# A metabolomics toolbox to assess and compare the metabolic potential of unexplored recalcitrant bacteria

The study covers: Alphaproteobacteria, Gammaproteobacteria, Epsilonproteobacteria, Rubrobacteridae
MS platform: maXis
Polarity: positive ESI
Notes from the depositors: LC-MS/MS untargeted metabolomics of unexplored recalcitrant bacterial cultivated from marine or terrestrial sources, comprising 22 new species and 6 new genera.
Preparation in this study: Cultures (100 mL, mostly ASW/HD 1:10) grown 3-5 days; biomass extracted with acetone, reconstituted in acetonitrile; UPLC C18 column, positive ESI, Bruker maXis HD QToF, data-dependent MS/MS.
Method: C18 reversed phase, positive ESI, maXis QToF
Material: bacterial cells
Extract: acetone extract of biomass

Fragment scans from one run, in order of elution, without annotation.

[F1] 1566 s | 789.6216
mass	Rel. Int.
789.6221	1.000

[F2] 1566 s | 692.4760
mass	Rel. Int.
692.4760	1.000
309.2793	0.027
657.4553	0.014

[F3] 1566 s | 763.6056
mass	Rel. Int.
763.6059	1.000
703.5989	0.073
761.6427	0.039
704.6023	0.038

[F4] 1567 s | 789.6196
mass	Rel. Int.
789.6216	1.000

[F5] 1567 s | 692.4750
mass	Rel. Int.
692.4762	1.000
309.2795	0.031

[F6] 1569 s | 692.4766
mass	Rel. Int.
692.4761	1.000
309.2793	0.034

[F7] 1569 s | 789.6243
mass	Rel. Int.
789.6218	1.000

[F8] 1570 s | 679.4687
mass	Rel. Int.
679.4685	1.000
677.5833	0.079
677.4730	0.057
115.0869	0.051

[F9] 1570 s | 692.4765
mass	Rel. Int.
692.4765	1.000
309.2794	0.038
310.2839	0.007

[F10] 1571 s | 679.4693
mass	Rel. Int.
679.4679	1.000
70.0653	0.052
677.5832	0.052
115.0860	0.041
677.4731	0.037

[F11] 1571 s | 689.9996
mass	Rel. Int.
309.2791	1.000
310.2837	0.207

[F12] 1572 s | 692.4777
mass	Rel. Int.
692.4764	1.000
309.2796	0.036
310.2824	0.009

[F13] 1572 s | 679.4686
mass	Rel. Int.
679.4683	1.000
677.5809	0.041
70.0650	0.026
115.0867	0.024

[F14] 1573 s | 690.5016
mass	Rel. Int.
309.2790	1.000
310.2831	0.173

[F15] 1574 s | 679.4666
mass	Rel. Int.
679.4683	1.000
677.5842	0.086
115.0867	0.037
70.0648	0.032

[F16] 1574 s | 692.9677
mass	Rel. Int.
692.9768	1.000
309.2784	0.018

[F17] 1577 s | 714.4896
mass	Rel. Int.
714.4886	1.000
309.2789	0.039

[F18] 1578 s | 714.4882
mass	Rel. Int.
714.4893	1.000
309.2801	0.035

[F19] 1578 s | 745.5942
mass	Rel. Int.
745.5955	1.000
714.4885	0.090
714.9907	0.057
715.4921	0.024

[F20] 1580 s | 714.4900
mass	Rel. Int.
714.4891	1.000
309.2788	0.035
310.2827	0.009

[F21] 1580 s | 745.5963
mass	Rel. Int.
745.5947	1.000
714.4902	0.096
714.9910	0.056
715.4912	0.019

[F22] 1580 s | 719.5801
mass	Rel. Int.
719.5788	1.000

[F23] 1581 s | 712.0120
mass	Rel. Int.
309.2797	1.000
310.2838	0.222

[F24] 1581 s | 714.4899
mass	Rel. Int.
714.4896	1.000
309.2794	0.037
310.2827	0.011

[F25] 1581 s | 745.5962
mass	Rel. Int.
745.5948	1.000
714.4905	0.094
714.9900	0.078
715.4926	0.026

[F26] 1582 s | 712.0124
mass	Rel. Int.
309.2790	1.000
310.2834	0.198

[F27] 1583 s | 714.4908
mass	Rel. Int.
714.4898	1.000
309.2799	0.048
310.2821	0.011

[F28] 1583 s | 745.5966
mass	Rel. Int.
745.5967	1.000
714.4903	0.106
714.9936	0.073
715.4954	0.026

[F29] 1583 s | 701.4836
mass	Rel. Int.
701.4827	1.000
699.5653	0.059

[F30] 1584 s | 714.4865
mass	Rel. Int.
714.4900	1.000
309.2793	0.039
310.2848	0.013

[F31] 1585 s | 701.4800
mass	Rel. Int.
701.4807	1.000
699.5663	0.050

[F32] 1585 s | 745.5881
mass	Rel. Int.
745.5956	1.000
714.4891	0.127
714.9926	0.110
715.4946	0.019

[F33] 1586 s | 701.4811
mass	Rel. Int.
701.4824	1.000
309.2796	0.031
699.5663	0.027

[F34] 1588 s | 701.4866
mass	Rel. Int.
701.4821	1.000
699.5685	0.067
226.9518	0.058

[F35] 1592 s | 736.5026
mass	Rel. Int.
736.5023	1.000
309.2798	0.033

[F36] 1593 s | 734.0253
mass	Rel. Int.
309.2800	1.000

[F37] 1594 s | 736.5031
mass	Rel. Int.
736.5029	1.000
309.2784	0.030
310.2828	0.012

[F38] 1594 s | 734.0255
mass	Rel. Int.
309.2792	1.000
310.2827	0.208

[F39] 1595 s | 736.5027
mass	Rel. Int.
736.5037	1.000
309.2802	0.041
310.2840	0.010

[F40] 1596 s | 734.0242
mass	Rel. Int.
309.2799	1.000
310.2831	0.153

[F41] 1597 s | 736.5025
mass	Rel. Int.
736.5018	1.000
309.2802	0.048
310.2814	0.013

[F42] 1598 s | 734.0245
mass	Rel. Int.
309.2796	1.000
310.2821	0.205
677.5866	0.112

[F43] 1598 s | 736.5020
mass	Rel. Int.
736.5037	1.000
309.2800	0.032
310.2837	0.013

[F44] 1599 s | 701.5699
mass	Rel. Int.
701.5709	1.000
699.5687	0.156
631.4672	0.052

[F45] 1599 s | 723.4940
mass	Rel. Int.
723.4955	1.000
721.5433	0.038

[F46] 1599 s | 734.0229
mass	Rel. Int.
309.2798	1.000
310.2828	0.182
734.0263	0.134

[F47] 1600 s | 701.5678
mass	Rel. Int.
701.5688	1.000
699.5671	0.104
226.9516	0.037
631.4683	0.035
632.4691	0.035

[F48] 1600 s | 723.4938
mass	Rel. Int.
723.4938	1.000
721.5470	0.044

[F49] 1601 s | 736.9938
mass	Rel. Int.
737.0032	1.000
309.2785	0.021

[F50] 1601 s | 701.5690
mass	Rel. Int.
701.5681	1.000
699.5656	0.064
226.9511	0.035
137.0692	0.028

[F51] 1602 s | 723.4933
mass	Rel. Int.
723.4939	1.000
721.5490	0.048

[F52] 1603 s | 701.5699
mass	Rel. Int.
701.5688	1.000
699.5662	0.049
137.0693	0.033
226.9517	0.031

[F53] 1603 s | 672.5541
mass	Rel. Int.
672.5544	1.000
265.9631	0.047

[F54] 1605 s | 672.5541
mass	Rel. Int.
672.5535	1.000
265.9629	0.038
226.9517	0.037

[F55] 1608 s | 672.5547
mass	Rel. Int.
672.5537	1.000
388.2823	0.048
265.9623	0.043

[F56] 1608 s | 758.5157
mass	Rel. Int.
758.5162	1.000

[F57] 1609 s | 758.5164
mass	Rel. Int.
758.5153	1.000
309.2788	0.034

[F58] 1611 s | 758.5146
mass	Rel. Int.
758.5145	1.000
309.2794	0.055

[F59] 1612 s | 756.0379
mass	Rel. Int.
309.2801	1.000

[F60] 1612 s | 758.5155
mass	Rel. Int.
758.5157	1.000
309.2797	0.038
310.2834	0.012
703.5976	0.011

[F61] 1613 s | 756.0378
mass	Rel. Int.
309.2789	1.000
310.2824	0.348

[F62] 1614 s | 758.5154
mass	Rel. Int.
758.5158	1.000
309.2802	0.034
310.2826	0.011

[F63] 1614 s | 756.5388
mass	Rel. Int.
309.2799	1.000
310.2833	0.206

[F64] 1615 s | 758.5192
mass	Rel. Int.
758.5162	1.000
309.2798	0.048

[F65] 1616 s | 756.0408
mass	Rel. Int.
309.2800	1.000
310.2836	0.251
756.0371	0.217

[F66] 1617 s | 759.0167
mass	Rel. Int.
759.0178	1.000
309.2793	0.019

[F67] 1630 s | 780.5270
mass	Rel. Int.
780.5284	1.000
309.2793	0.043

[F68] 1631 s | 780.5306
mass	Rel. Int.
780.5287	1.000
309.2786	0.031

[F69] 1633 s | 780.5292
mass	Rel. Int.
780.5288	1.000
309.2792	0.046
265.9632	0.023

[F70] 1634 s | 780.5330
mass	Rel. Int.
780.5297	1.000
309.2799	0.056
265.9641	0.033
310.2815	0.018

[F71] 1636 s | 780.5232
mass	Rel. Int.
780.5292	1.000
309.2794	0.032
265.9630	0.030

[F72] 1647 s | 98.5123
mass	Rel. Int.
87.0041	1.000
77.9987	0.419
72.9371	0.397
88.0044	0.360
97.0099	0.277
96.0097	0.205
81.9375	0.187
82.9966	0.175
78.9992	0.136
89.0021	0.135
57.9348	0.112
55.9343	0.067
59.9300	0.059
74.9379	0.045

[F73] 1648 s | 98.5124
mass	Rel. Int.
87.0042	1.000
72.9371	0.422
77.9986	0.322
81.9376	0.221
88.0042	0.219
96.0097	0.198
82.9967	0.163
97.0099	0.144
55.9345	0.097
57.9346	0.076
78.9992	0.071
89.0018	0.051
86.0060	0.039

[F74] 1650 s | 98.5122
mass	Rel. Int.
87.0041	1.000
77.9987	0.389
72.9371	0.277
81.9373	0.155
82.9967	0.150
96.0096	0.145
88.0044	0.130
97.0100	0.093
86.0062	0.051
68.9937	0.046
55.9344	0.044
78.9989	0.039
89.0025	0.035

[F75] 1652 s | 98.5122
mass	Rel. Int.
87.0041	1.000
77.9988	0.387
72.9371	0.322
96.0097	0.202
82.9966	0.163
81.9376	0.137
88.0042	0.103
97.0097	0.071
55.9343	0.059
86.0062	0.056
68.9936	0.049
78.9991	0.035
97.0004	0.033

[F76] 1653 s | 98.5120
mass	Rel. Int.
87.0040	1.000
77.9988	0.388
72.9371	0.278
82.9965	0.191
96.0098	0.135
81.9373	0.129
88.0045	0.082
97.0099	0.051
86.0064	0.050
68.9933	0.049
78.9993	0.032

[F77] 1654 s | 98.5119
mass	Rel. Int.
87.0041	1.000
77.9988	0.418
72.9371	0.270
82.9966	0.206
96.0095	0.190
81.9374	0.118
88.0044	0.079
97.0098	0.057
68.9934	0.057
86.0064	0.052
55.9341	0.040
78.9991	0.037

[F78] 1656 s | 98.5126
mass	Rel. Int.
87.0041	1.000
77.9988	0.431
72.9370	0.276
82.9966	0.206
96.0096	0.176
81.9373	0.131
68.9936	0.069
86.0066	0.066
88.0044	0.062
97.0097	0.048
55.9342	0.046
78.9989	0.038

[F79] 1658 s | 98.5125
mass	Rel. Int.
87.0041	1.000
77.9988	0.390
72.9371	0.364
82.9964	0.183
96.0098	0.180
81.9375	0.171
68.9937	0.074
88.0047	0.070
55.9344	0.052
97.0100	0.051
86.0061	0.047
97.0002	0.035
70.9418	0.030

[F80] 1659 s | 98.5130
mass	Rel. Int.
87.0041	1.000
77.9990	0.447
72.9372	0.423
81.9374	0.197
82.9969	0.181
96.0097	0.176
55.9344	0.079
68.9935	0.073
88.0050	0.061
86.0065	0.056
96.9999	0.043

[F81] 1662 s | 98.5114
mass	Rel. Int.
87.0039	1.000
72.9370	0.452
77.9986	0.356
81.9374	0.199
96.0096	0.181
82.9964	0.148
55.9342	0.106
97.0100	0.061
86.0062	0.049
68.9933	0.046
88.0043	0.043
90.9482	0.034

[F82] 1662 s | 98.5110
mass	Rel. Int.
87.0041	1.000
72.9371	0.416
77.9987	0.282
81.9375	0.192
96.0096	0.177
82.9966	0.156
55.9344	0.094
86.0066	0.057
90.9482	0.041
97.0092	0.039
68.9938	0.033
88.0041	0.032
78.9992	0.031

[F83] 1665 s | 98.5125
mass	Rel. Int.
87.0040	1.000
77.9986	0.383
72.9370	0.284
96.0094	0.189
82.9964	0.157
81.9373	0.127
88.0043	0.060
68.9935	0.054
55.9342	0.046
97.0097	0.043
86.0062	0.039

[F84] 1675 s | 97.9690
mass	Rel. Int.
87.0041	1.000
77.9986	0.367
72.9370	0.290
96.0095	0.247
81.9373	0.199
82.9965	0.131
55.9343	0.096
88.0048	0.061
68.9935	0.053
86.0063	0.043

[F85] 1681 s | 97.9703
mass	Rel. Int.
87.0039	1.000
77.9985	0.382
72.9371	0.282
81.9374	0.168
96.0093	0.156
82.9967	0.127
55.9345	0.049
86.0057	0.043
68.9939	0.036
